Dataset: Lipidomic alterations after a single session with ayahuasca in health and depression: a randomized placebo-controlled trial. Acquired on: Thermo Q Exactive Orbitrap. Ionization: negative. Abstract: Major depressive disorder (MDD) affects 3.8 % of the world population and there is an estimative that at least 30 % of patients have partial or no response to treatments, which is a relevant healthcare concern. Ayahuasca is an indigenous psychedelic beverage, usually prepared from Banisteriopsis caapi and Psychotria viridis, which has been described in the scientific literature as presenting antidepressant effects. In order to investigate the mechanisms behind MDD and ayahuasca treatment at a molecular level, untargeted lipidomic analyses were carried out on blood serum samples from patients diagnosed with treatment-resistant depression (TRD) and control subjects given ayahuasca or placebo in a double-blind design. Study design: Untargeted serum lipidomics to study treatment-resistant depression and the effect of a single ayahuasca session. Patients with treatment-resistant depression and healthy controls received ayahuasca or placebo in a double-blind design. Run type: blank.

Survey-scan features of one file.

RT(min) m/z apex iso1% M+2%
5.75 221.9994 1.1e5 - -
5.75 428.9150 8.9e4 - -
5.76 365.2670 3.8e5 - -
5.76 285.2709 1.7e5 - -
5.76 112.0016 1.0e5 - -
5.78 379.2521 3.8e5 19 -
5.78 512.8384 1.0e5 - -
5.79 243.9531 2.1e5 - -
5.79 146.9718 2.0e5 - -
5.79 423.3843 1.0e5 - -
5.79 597.2178 1.0e5 - -
5.81 492.2463 9.9e4 - -
5.81 283.1916 8.9e4 - -
5.81 217.0212 8.8e4 - -
5.83 381.3374 1.1e5 - -
5.83 229.1443 8.5e4 - -
5.83 131.0350 8.2e4 - -
5.84 412.8739 1.1e5 - -
5.84 155.1077 1.1e5 - -
5.84 213.1134 9.1e4 - -
5.84 165.0193 9.1e4 - -
5.84 191.0561 8.2e4 - -
5.84 113.0245 8.1e4 - -
5.84 490.8729 8.0e4 - -
5.85 217.0140 3.6e5 - -
5.85 300.0807 9.6e4 - -
5.85 231.0873 9.5e4 - -
5.85 474.8535 9.4e4 - -
5.85 259.1188 9.4e4 - -
5.86 194.9557 2.2e5 - -
5.86 415.2337 9.1e4 - -
5.86 230.9345 8.2e4 - -
5.87 255.9606 9.9e4 - -
5.87 591.2795 9.8e4 - -
5.87 188.9718 8.9e4 - -
5.87 413.2207 8.8e4 - -
5.88 572.8043 8.6e4 - -
5.88 139.0230 8.5e4 - -
5.90 146.9598 2.0e5 - -
5.91 297.2799 1.0e5 - -
